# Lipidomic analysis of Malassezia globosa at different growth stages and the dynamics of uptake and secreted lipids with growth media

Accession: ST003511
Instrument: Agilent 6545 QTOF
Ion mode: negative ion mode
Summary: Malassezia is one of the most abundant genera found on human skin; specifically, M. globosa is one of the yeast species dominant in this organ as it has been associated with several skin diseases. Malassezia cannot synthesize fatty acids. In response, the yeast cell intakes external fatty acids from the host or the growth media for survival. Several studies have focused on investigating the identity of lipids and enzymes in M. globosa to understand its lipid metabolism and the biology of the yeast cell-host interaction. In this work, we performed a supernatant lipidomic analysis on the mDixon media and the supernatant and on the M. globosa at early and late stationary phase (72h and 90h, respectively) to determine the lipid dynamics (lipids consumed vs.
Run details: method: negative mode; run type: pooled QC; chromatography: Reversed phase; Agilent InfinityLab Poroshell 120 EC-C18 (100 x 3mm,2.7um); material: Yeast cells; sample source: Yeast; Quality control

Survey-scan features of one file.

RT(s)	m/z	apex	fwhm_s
452	353.201	1.2e3	4
452	485.274	2.5e3	6
452	412.258	1.9e3	3
452	337.206	1.7e3	4
452	649.507	1.6e3	2
452	469.262	1.6e3	3
452	395.264	1.6e3	3
452	635.509	1.4e3	3
452	414.264	1.3e3	2
452	132.015	1.3e3	10
452	676.521	1.3e3	2
452	399.258	1.3e3	2
452	149.009	1.2e3	6
452	678.520	1.2e3	2
452	381.175	1.2e3	3
452	468.265	1.1e3	5
453	349.237	2.4e3	3
453	327.255	2.4e3	3
453	409.280	2.2e3	4
453	484.277	2.1e3	6
453	415.269	2.1e3	2
453	439.273	1.9e3	3
453	410.329	1.7e3	4
453	299.027	1.6e3	3
453	465.344	1.3e3	3
453	693.551	1.2e3	3
453	443.303	1.1e3	2
453	381.233	1.1e3	3
453	265.148	2.3e3	3
453	297.154	2.1e3	2
453	451.294	1.9e3	5
453	421.228	1.9e3	3
453	871.762	1.3e3	2
453	723.562	1.1e3	2
453	725.644	1.1e3	4
453	429.268	1.0e3	7
453	223.029	2.8e3	5
453	309.175	1.8e3	3
453	677.517	1.7e3	2
453	457.263	1.4e3	7
453	297.048	1.3e3	5
453	369.265	1.3e3	3
453	449.311	1.0e3	3
454	750.532	1.9e3	3
454	669.581	1.6e3	5
454	417.324	3.2e3	5
454	314.080	2.2e3	5
455	461.328	1.0e3	6
456	246.026	1.5e3	3
457	722.153	1.2e3	3
457	723.150	2.5e3	3
457	724.150	2.2e3	3
457	113.003	1.5e3	4
457	125.900	1.3e3	4
457	750.164	1.3e3	3
457	149.005	1.1e3	5
457	751.161	1.8e3	3
457	635.152	1.0e3	8
458	457.300	2.4e3	4
458	219.029	1.6e3	13
458	232.013	1.7e3	5
459	982.990	2.4e3	12
459	221.025	1.1e3	3
459	161.005	1.0e3	2
459	128.999	1.1e3	6
460	233.009	2.3e3	7
460	123.902	2.0e3	8
460	248.024	1.6e3	13
460	231.013	1.2e3	5
460	112.007	1.0e3	8
460	174.025	1.4e3	12
460	187.004	1.8e3	7
461	174.007	2.3e3	8
461	201.022	1.6e3	14
461	218.031	1.6e3	5
462	170.833	1.9e3	12
463	186.007	1.5e3	9
463	282.253	1.5e3	5
463	249.021	2.1e3	11
464	157.015	3.1e3	13
464	485.273	1.2e3	5
464	175.004	2.6e3	13
464	182.988	2.0e3	6
464	247.026	1.4e3	4
465	234.026	1.0e3	12
466	219.012	1.2e3	2
466	105.017	1.8e3	4
466	247.024	1.2e3	4
466	246.024	1.2e3	3
467	175.021	1.5e3	13
467	132.924	2.1e3	2
468	116.025	1.1e3	3
468	429.268	1.0e3	9
468	813.604	2.8e3	5
468	143.901	1.9e3	5
468	558.327	1.2e3	4
468	560.330	1.1e3	4
468	572.313	1.1e3	5
468	269.249	1.8e3	7
468	517.313	1.7e3	3
468	451.294	1.5e3	6
468	460.308	1.3e3	4
468	695.567	1.2e3	3
468	526.307	1.1e3	5
469	139.007	2.2e3	5
469	558.331	2.0e3	5
469	737.582	1.9e3	3
469	437.311	1.7e3	3
469	165.041	1.7e3	4
469	742.633	1.6e3	4
469	884.600	1.6e3	4
469	430.303	1.5e3	4
469	218.929	1.5e3	6
469	743.603	1.2e3	3
469	808.603	1.2e3	3
469	557.314	1.2e3	5
469	790.623	1.0e3	4
469	311.170	3.2e3	5
469	838.612	3.0e3	3
469	571.312	2.6e3	4
469	865.608	2.5e3	3
469	882.602	2.3e3	3
469	783.601	2.3e3	3
469	527.307	2.2e3	4
469	810.614	2.2e3	3
469	837.612	1.9e3	3
469	454.325	1.8e3	2
469	421.228	1.5e3	3
469	557.335	1.3e3	4
469	853.660	1.3e3	3
469	791.585	1.2e3	2
469	265.149	1.2e3	6
469	591.376	1.2e3	3
469	880.615	1.1e3	2
469	768.611	1.1e3	5
469	556.315	1.0e3	6
469	1205.903	1.0e3	2
469	455.320	3.2e3	3
469	794.603	3.1e3	3
469	339.201	3.0e3	4
469	866.607	2.6e3	3
469	811.612	2.6e3	3
469	293.179	2.5e3	4
469	570.314	2.4e3	4
469	531.316	2.2e3	4
469	735.583	2.0e3	4
469	809.601	2.0e3	4
469	559.327	1.9e3	5
469	307.265	1.8e3	3
469	736.587	1.7e3	4
469	541.316	1.7e3	3
469	469.318	1.6e3	4
469	516.306	1.4e3	3
469	975.451	1.3e3	4
469	881.609	1.2e3	2
469	469.301	1.2e3	5
469	511.369	1.1e3	3
469	383.318	1.1e3	5
469	439.284	1.1e3	2
470	313.079	3.0e3	4
470	465.342	2.1e3	4
470	398.297	1.9e3	4
470	477.316	1.9e3	4
470	159.027	1.8e3	6
470	864.608	1.7e3	4
470	400.298	1.6e3	4
470	836.613	1.4e3	2
470	859.589	1.2e3	5
470	806.610	1.2e3	5
470	513.327	1.2e3	6
470	767.607	1.2e3	3
470	769.608	1.2e3	5
470	541.355	1.1e3	5
470	441.308	1.1e3	3
470	1065.901	1.0e3	4
470	474.314	3.0e3	4
470	223.029	2.1e3	4
470	115.921	2.1e3	9
470	789.620	2.0e3	4
470	417.324	2.0e3	4
470	489.306	1.4e3	6
470	669.581	1.3e3	3
470	814.607	1.2e3	5
470	485.349	1.2e3	3
470	782.607	1.0e3	2
470	335.013	1.0e3	7
470	512.364	2.8e3	4
470	239.060	1.6e3	4
470	432.304	1.3e3	4
470	337.206	1.1e3	5
471	516.323	1.7e3	7
471	109.041	1.4e3	6
471	107.026	1.3e3	6
472	105.018	1.7e3	2
472	113.003	1.6e3	7
473	156.015	1.3e3	1
473	172.830	1.7e3	7
475	149.004	1.2e3	3
476	129.000	1.1e3	8
477	187.004	2.1e3	10
477	146.012	1.4e3	2
477	133.009	2.7e3	6
477	605.408	1.9e3	3
477	249.021	1.9e3	5
477	247.026	1.4e3	7
478	123.902	1.7e3	7
479	269.250	1.5e3	4
479	159.022	1.1e3	4
479	585.252	1.1e3	3
481	160.011	1.2e3	2
481	161.004	1.4e3	3
483	168.836	1.3e3	9
483	231.013	1.3e3	3
483	249.021	1.7e3	13
484	174.828	1.0e3	3
484	221.025	1.2e3	3
485	136.863	1.7e3	1
485	125.900	1.2e3	4
486	248.025	1.9e3	4
486	128.998	1.1e3	9
487	235.023	1.0e3	8
487	732.523	1.5e3	1
488	738.165	1.6e3	3
488	708.156	1.5e3	4
488	736.169	1.1e3	3
488	737.164	1.7e3	4
488	639.164	1.2e3	3
488	173.010	1.1e3	2
489	112.007	1.4e3	5
490	148.008	1.1e3	3
491	982.990	2.7e3	46
491	234.027	1.1e3	18
492	129.021	1.8e3	6
492	219.028	1.2e3	11
492	174.025	1.4e3	10
493	105.017	1.4e3	21
493	104.997	1.4e3	6
493	190.019	1.4e3	10
494	201.022	2.1e3	3
495	186.007	1.6e3	25
496	231.012	1.1e3	7
497	218.928	1.4e3	4
497	128.002	1.1e3	3
498	770.521	1.5e3	4
498	143.901	1.4e3	4
498	451.293	1.1e3	5
499	159.021	1.3e3	3
499	161.005	1.2e3	6
499	686.539	1.1e3	4
499	113.003	2.1e3	5
500	175.021	2.2e3	3
500	247.024	1.5e3	32
500	119.025	1.2e3	2
501	176.020	1.2e3	4
501	217.035	1.1e3	14
501	232.013	1.9e3	17
502	708.523	2.9e3	4
504	130.000	3.2e3	5
505	220.028	1.1e3	4
505	102.006	1.1e3	3
505	955.971	1.6e3	27
506	246.026	1.4e3	5
507	160.008	1.1e3	4
507	233.009	2.1e3	28
508	796.535	1.2e3	4
509	174.007	2.4e3	44
509	230.015	1.1e3	7
511	147.009	2.1e3	11
511	116.026	1.2e3	7
512	128.998	1.4e3	4
513	148.008	1.0e3	13
513	156.015	1.2e3	27
513	190.019	1.4e3	3
514	149.005	1.2e3	4
514	684.522	1.2e3	3
514	103.001	2.0e3	2
514	824.184	1.1e3	3
515	796.172	1.5e3	4
515	825.181	1.3e3	4
515	104.997	1.6e3	7
516	313.079	1.3e3	4
516	160.010	1.0e3	9
517	488.313	2.2e3	28
518	247.023	1.1e3	5
518	174.829	1.1e3	3
519	471.278	1.8e3	6
519	459.277	1.2e3	7
519	458.280	1.1e3	5
520	415.270	1.4e3	3
520	460.331	1.3e3	5
520	239.060	2.4e3	4
520	658.507	1.9e3	4
520	470.282	1.3e3	7
520	166.042	1.1e3	3
520	745.612	2.6e3	5
520	442.286	2.3e3	5
520	313.079	2.2e3	3
521	459.328	2.8e3	4
521	223.029	2.7e3	2
521	417.323	2.5e3	4
521	441.289	1.5e3	2
521	149.009	1.4e3	4
521	567.538	1.1e3	2
521	416.326	1.1e3	4
521	505.334	1.1e3	3
521	445.280	1.0e3	6
521	465.342	1.9e3	3
521	293.178	1.8e3	4
521	746.615	1.3e3	4
522	485.296	1.2e3	5
522	444.284	1.1e3	6
522	415.322	1.1e3	6
523	234.026	1.2e3	8
523	168.836	1.1e3	2
524	247.061	1.1e3	4
524	104.998	1.4e3	2
525	982.990	2.1e3	7
525	247.025	1.8e3	9
525	129.021	1.6e3	8
525	174.024	1.4e3	6
526	175.004	2.8e3	7
526	248.025	1.8e3	8
526	232.013	1.5e3	7
527	174.007	2.1e3	8
527	186.007	1.4e3	7
527	531.318	1.3e3	5
527	207.011	1.1e3	4
528	187.004	2.4e3	7
528	734.538	1.5e3	3
529	123.902	1.9e3	5
529	175.021	1.6e3	2
529	128.999	1.3e3	3
529	132.013	1.9e3	5
529	516.325	1.4e3	3
529	710.538	3.2e3	5
529	132.923	1.3e3	2
529	746.615	1.3e3	8
529	501.310	1.1e3	4
530	645.512	2.0e3	4
530	685.526	1.8e3	5
531	239.060	2.6e3	5
531	224.029	1.2e3	2
531	218.929	1.5e3	3
531	459.328	1.5e3	7
532	223.029	2.7e3	5
532	313.079	2.3e3	5
532	284.268	1.5e3	4
532	493.374	1.4e3	4
532	593.482	1.0e3	5
532	136.862	1.7e3	1
532	297.154	1.2e3	3
532	337.207	2.4e3	3
532	417.323	2.3e3	6
532	421.228	1.3e3	4
532	149.009	1.2e3	3
533	293.179	2.7e3	5
533	465.343	1.8e3	3
533	139.007	1.7e3	3
533	265.149	1.6e3	3
533	115.920	2.5e3	7
533	326.189	1.5e3	4
534	451.294	1.4e3	7
534	158.037	1.0e3	4
535	119.025	1.1e3	5
535	457.300	1.0e3	7
535	160.013	1.0e3	2
536	531.317	1.1e3	7
536	485.316	1.1e3	3
537	125.899	1.7e3	5
538	231.013	1.1e3	10
538	255.233	1.0e3	3
539	671.528	1.6e3	4
540	107.025	1.0e3	2
542	219.028	1.5e3	9
542	559.331	1.1e3	4
543	245.029	1.1e3	6
543	247.024	1.4e3	15
544	174.828	1.1e3	4
545	489.319	1.2e3	27
546	311.297	1.5e3	3
547	284.268	1.0e3	16
547	149.004	1.1e3	16
548	249.021	2.2e3	14
548	220.028	1.2e3	3
548	429.286	1.7e3	10
548	293.179	1.2e3	3
548	643.496	1.1e3	3
550	527.341	1.0e3	2
550	485.333	1.0e3	3
550	235.023	1.1e3	4
551	255.234	1.0e3	8
551	737.182	1.3e3	15
551	262.039	1.1e3	5
552	132.013	1.6e3	3
552	684.523	1.2e3	4
553	206.015	1.0e3	7
554	218.030	1.4e3	4
555	176.020	1.2e3	5
555	113.003	2.0e3	8
556	785.171	2.1e3	6
